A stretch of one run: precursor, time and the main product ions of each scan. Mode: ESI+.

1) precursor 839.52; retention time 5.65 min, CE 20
89.06  26
103.08  10
133.09  14
147.11  12
496.35  100
497.35  29

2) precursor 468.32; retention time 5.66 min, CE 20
86.10  4
104.11  63
105.11  4
184.08  73
185.08  4
412.29  2
450.31  6
466.33  3
468.32  100

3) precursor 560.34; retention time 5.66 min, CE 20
104.11  90
105.11  4
184.08  89
185.08  5
258.12  4
524.32  6
540.32  6
542.33  100
543.34  39
544.35  81
545.35  21
546.36  4
560.34  43

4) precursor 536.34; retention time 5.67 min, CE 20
104.11  51
105.12  4
184.08  52
518.33  100
519.34  29
520.34  6
534.33  7
534.40  5
536.34  32
536.38  6
536.42  7

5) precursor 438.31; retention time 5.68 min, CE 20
155.01  31
184.08  18
266.29  45
267.29  15
284.30  23
339.29  21
438.30  100

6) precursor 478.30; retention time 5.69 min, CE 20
86.10  8
98.99  4
104.11  100
173.03  3
184.08  37
287.24  4
337.28  9
339.30  12
341.31  12
460.29  3
464.32  6
478.30  10

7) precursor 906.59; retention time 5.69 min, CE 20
496.35  100
497.35  29
498.35  6

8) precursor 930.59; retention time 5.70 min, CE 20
494.33  3
496.35  100
497.35  26
498.35  4
520.35  5
522.36  4
524.38  9

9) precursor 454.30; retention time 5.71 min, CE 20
95.09  14
98.99  13
104.11  8
109.10  6
155.02  49
173.03  15
263.24  19
282.28  6
313.28  100
314.28  19
337.28  47
338.28  17
339.30  24
341.31  12
417.25  24
418.25  9
419.26  28
420.27  7
421.28  13
436.29  17
437.29  6
454.30  67

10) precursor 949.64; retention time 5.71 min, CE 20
496.35  100
497.35  27
498.35  5
949.64  8

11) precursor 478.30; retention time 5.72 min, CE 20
86.10  8
98.99  4
104.11  100
125.01  3
173.03  4
184.08  34
240.10  3
287.25  5
337.28  10
339.30  10
341.31  12
361.28  4
363.29  3
462.30  3
464.32  6
478.30  13
478.34  5

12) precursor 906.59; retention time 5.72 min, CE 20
496.35  100
497.35  28
498.35  5

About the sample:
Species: Homo sapiens
Acquired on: Bruker Impact II QqTOF
Method: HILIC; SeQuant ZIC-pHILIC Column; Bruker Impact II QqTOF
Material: serum
Clinical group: compensated NAFLD-related cirrhosis
Sample: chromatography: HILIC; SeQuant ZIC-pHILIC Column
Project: Cirrhosis-related metabolomics study
Accession: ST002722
